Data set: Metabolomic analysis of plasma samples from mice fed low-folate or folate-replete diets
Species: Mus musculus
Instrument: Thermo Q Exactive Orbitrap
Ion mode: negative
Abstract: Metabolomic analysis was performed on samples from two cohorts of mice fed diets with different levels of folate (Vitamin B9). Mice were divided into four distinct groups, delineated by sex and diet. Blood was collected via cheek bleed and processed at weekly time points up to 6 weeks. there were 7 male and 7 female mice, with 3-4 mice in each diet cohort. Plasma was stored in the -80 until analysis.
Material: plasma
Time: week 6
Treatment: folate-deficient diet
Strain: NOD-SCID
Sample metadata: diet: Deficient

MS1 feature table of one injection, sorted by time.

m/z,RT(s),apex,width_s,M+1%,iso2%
204.065,298,6.6e4,27,-,-
279.039,298,5.7e4,18,-,-
164.067,298,5.6e4,20,-,-
502.992,298,4.6e4,17,-,-
416.015,298,3.9e4,25,-,-
424.018,298,3.2e4,18,-,-
305.037,298,2.9e4,17,-,-
351.134,300,1.6e5,18,24,-
82.954,300,1.0e5,11,-,-
265.045,300,7.3e4,18,-,-
327.025,300,5.0e4,10,-,-
347.062,300,2.4e4,18,-,-
425.014,301,1.2e5,19,18,-
84.951,301,4.2e4,10,-,-
371.188,301,3.8e4,18,-,-
88.041,301,3.0e4,90,-,-
173.096,302,2.7e5,18,-,-
411.124,302,2.1e5,23,21,-
156.076,302,1.4e5,18,-,-
361.161,302,1.4e5,18,-,-
214.092,302,4.8e4,25,-,-
306.058,302,4.8e4,15,-,-
495.119,302,3.2e4,10,-,-
454.151,302,3.2e4,15,-,-
165.069,302,3.1e4,17,-,-
281.037,302,2.8e4,14,-,-
293.079,302,2.7e4,27,-,-
96.970,302,2.7e4,56,-,-
392.140,302,2.5e4,13,-,-
418.169,303,1.4e5,15,-,-
168.014,303,8.0e4,18,-,-
340.034,303,3.8e4,24,-,-
348.065,304,2.7e5,25,14,8
425.121,304,1.2e5,11,22,-
167.022,304,7.8e4,18,-,-
375.161,304,7.0e4,21,-,-
410.089,304,3.8e4,14,-,-
433.107,304,3.0e4,14,-,-
166.046,304,2.8e4,31,-,-
189.005,304,2.8e4,76,-,-
